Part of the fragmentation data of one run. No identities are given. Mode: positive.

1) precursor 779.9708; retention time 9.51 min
strong (>30%): 698.988 698.488 699.486 696.009
medium (5-30%): 696.508 697.004 699.990 281.239 700.493 777.530

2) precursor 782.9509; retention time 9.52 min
strong (>30%): 698.988 698.482 699.486
medium (5-30%): 699.993 700.493

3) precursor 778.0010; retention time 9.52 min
strong (>30%): 698.487 698.989 696.006 696.510
medium (5-30%): 699.494 697.011 693.531 775.555 694.045 776.054

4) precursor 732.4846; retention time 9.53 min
strong (>30%): 698.988 698.487 699.492 699.985
medium (5-30%): 730.511 729.558 730.551 685.521 540.081 698.742

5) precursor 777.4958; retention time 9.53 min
strong (>30%): 698.487 698.988 696.507 696.001
medium (5-30%): 699.489 775.558 699.988 694.028 693.520 775.049

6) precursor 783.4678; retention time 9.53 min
strong (>30%): 698.483 698.986 699.491
medium (5-30%): 699.986 783.456 360.252 781.551 704.485 740.970
weak (<5%): 707.479

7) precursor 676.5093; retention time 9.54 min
strong (>30%): 231.194 173.153 233.173 289.238 115.111 117.090 174.156
medium (5-30%): 365.134 175.132 291.214

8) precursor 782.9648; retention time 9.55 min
strong (>30%): 698.486 698.990 699.490
medium (5-30%): 699.994 227.201 700.494 700.993 697.030 740.971 697.539

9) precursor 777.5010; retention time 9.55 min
strong (>30%): 698.988 698.486 696.510 696.009 775.051
medium (5-30%): 699.487 775.557 697.010 694.027 693.532

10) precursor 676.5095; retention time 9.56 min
strong (>30%): 173.153 175.133 231.193 365.134
medium (5-30%): 159.136 291.214 117.090 174.157 337.105 233.177

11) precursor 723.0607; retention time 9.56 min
strong (>30%): 723.052 721.322
medium (5-30%): 720.059 698.478 721.030 175.132 714.550 721.556 685.016 721.481

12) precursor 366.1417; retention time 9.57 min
strong (>30%): 366.137
medium (5-30%): 243.097 364.150 163.028 347.266 192.136 244.094 301.293

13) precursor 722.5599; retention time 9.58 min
strong (>30%): 722.551
medium (5-30%): 173.152 115.111 117.090 714.538 714.034 175.131 719.542 115.071
weak (<5%): 720.523

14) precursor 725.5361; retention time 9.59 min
strong (>30%): 723.052 722.551 723.557 725.532
medium (5-30%): 115.111 173.152 714.544 698.992 698.483 117.092

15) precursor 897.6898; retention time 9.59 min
strong (>30%): 897.682 175.131
medium (5-30%): 173.151 117.090 233.174 115.110 679.461 895.711 895.666 895.984

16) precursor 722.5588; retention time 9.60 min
strong (>30%): 722.551
medium (5-30%): 173.152 117.090 115.110 714.034 714.542
weak (<5%): 715.049 231.197 720.533 175.132

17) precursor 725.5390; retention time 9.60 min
strong (>30%): 722.551 723.052 725.529 723.557
medium (5-30%): 173.152 714.038 115.111 233.172 117.090 231.195

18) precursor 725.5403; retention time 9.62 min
strong (>30%): 723.054 722.552 725.530 723.554
medium (5-30%): 173.152 115.110 714.033 117.089
weak (<5%): 233.174 714.538

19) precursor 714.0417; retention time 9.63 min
strong (>30%): 714.035 269.718 710.520
medium (5-30%): 115.109 173.151 231.196 298.739 710.030 243.172 175.130

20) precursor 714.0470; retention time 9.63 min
strong (>30%): 714.038 173.153 231.196
medium (5-30%): 115.110 269.714 356.779 233.173 298.738 711.018 270.219

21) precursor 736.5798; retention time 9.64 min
strong (>30%): 736.569
medium (5-30%): 733.522 734.013 733.015 173.152 117.091 227.199 698.469 734.797 734.519

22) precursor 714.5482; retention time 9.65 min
strong (>30%): 714.540 173.153
medium (5-30%): 269.715 231.194 298.739 233.174 115.111 291.214 270.219 175.132

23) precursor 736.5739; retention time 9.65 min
strong (>30%): 736.566
medium (5-30%): 173.153 733.017 734.018 733.517 735.008 728.049 233.170 734.515
weak (<5%): 117.095

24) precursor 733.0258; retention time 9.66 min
strong (>30%): 729.522 730.524 729.011 115.109 730.009 117.092 115.073 173.152 253.220 724.499

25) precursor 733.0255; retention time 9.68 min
strong (>30%): 733.016 729.011
medium (5-30%): 729.516 173.153 231.195 730.527 724.510 233.170 730.577 281.249

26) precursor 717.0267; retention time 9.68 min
strong (>30%): 714.539 714.039 173.152
medium (5-30%): 715.044 115.111 231.194 717.018 117.090 233.173 298.740

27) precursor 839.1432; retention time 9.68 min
strong (>30%): 839.140
medium (5-30%): 115.110 173.152 231.196 727.498 117.091 728.013 175.124 227.195 233.170

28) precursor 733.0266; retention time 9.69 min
strong (>30%): 733.016 729.516 729.015
medium (5-30%): 730.022 173.152 115.110 728.517 117.089 724.997 115.071

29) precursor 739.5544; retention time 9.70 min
strong (>30%): 737.069 736.567 737.573 739.549
medium (5-30%): 736.996 736.497 173.153 117.090 735.995 735.500

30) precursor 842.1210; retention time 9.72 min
strong (>30%): 839.138 838.634 839.640 842.122 727.999
medium (5-30%): 840.143 174.157 115.113 727.502 233.169

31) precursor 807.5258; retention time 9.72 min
strong (>30%): 727.506 728.006 725.031 725.531
medium (5-30%): 723.050 726.036 728.508 723.556 173.155 722.562

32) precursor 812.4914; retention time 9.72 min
strong (>30%): 727.509 728.012 728.506
medium (5-30%): 729.013 735.477 737.018 810.668 728.596 810.109 729.515

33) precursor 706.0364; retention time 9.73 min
strong (>30%): 173.152 231.193 175.131 115.110 233.174 365.132
medium (5-30%): 407.298 117.088 349.257 291.215

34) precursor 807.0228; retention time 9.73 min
strong (>30%): 727.508 728.010 725.532
medium (5-30%): 725.032 728.510 723.053 726.030 722.554 729.010 804.574

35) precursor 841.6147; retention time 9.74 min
strong (>30%): 838.633 839.141 841.618 839.635
medium (5-30%): 727.503 115.108 173.152 231.195 728.005 729.015

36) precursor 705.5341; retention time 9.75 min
strong (>30%): 173.154 365.135 231.193 175.133 117.089
medium (5-30%): 289.235 115.111 233.173 702.530 291.212

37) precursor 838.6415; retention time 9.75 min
strong (>30%): 838.631 728.003
medium (5-30%): 115.112 231.196 727.503 833.069 728.503 770.013 173.151 770.498

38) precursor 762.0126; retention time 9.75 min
strong (>30%): 727.505 728.004 728.510 762.002
medium (5-30%): 760.048 729.491 759.558 742.008 323.240 233.170

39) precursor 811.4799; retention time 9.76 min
strong (>30%): 727.506 728.008 728.510
medium (5-30%): 729.007 725.539 808.959 173.149 360.188 377.337 243.933

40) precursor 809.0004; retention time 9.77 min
strong (>30%): 727.509 728.513 728.006 725.530
medium (5-30%): 725.026 726.031 806.562 729.012 231.197 726.522

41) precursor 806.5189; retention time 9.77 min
strong (>30%): 727.506 728.007
medium (5-30%): 725.028 728.514 725.537 722.551 729.022 804.075 726.023 723.056

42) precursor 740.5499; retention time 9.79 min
strong (>30%): 739.042 737.069 737.569 738.073 736.567
medium (5-30%): 740.550 736.495 738.571 173.153 728.553

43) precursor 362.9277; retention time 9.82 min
strong (>30%): 163.074 105.032 226.954 158.962 151.095 361.147 107.963 243.097

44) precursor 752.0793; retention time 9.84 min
strong (>30%): 752.070
medium (5-30%): 117.091 173.155 727.495 175.129 750.554 195.149 615.494 251.139 137.099

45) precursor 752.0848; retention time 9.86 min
strong (>30%): 743.061 117.092 365.136 115.082 485.287 276.908 739.869 727.768 231.196 116.115

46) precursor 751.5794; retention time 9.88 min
strong (>30%): 751.572
medium (5-30%): 233.177 226.951 743.556 231.193 748.950 271.876 353.851 479.149 386.322

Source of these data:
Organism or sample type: Homo sapiens
Instrument: maXis
Material: skin swab
Title: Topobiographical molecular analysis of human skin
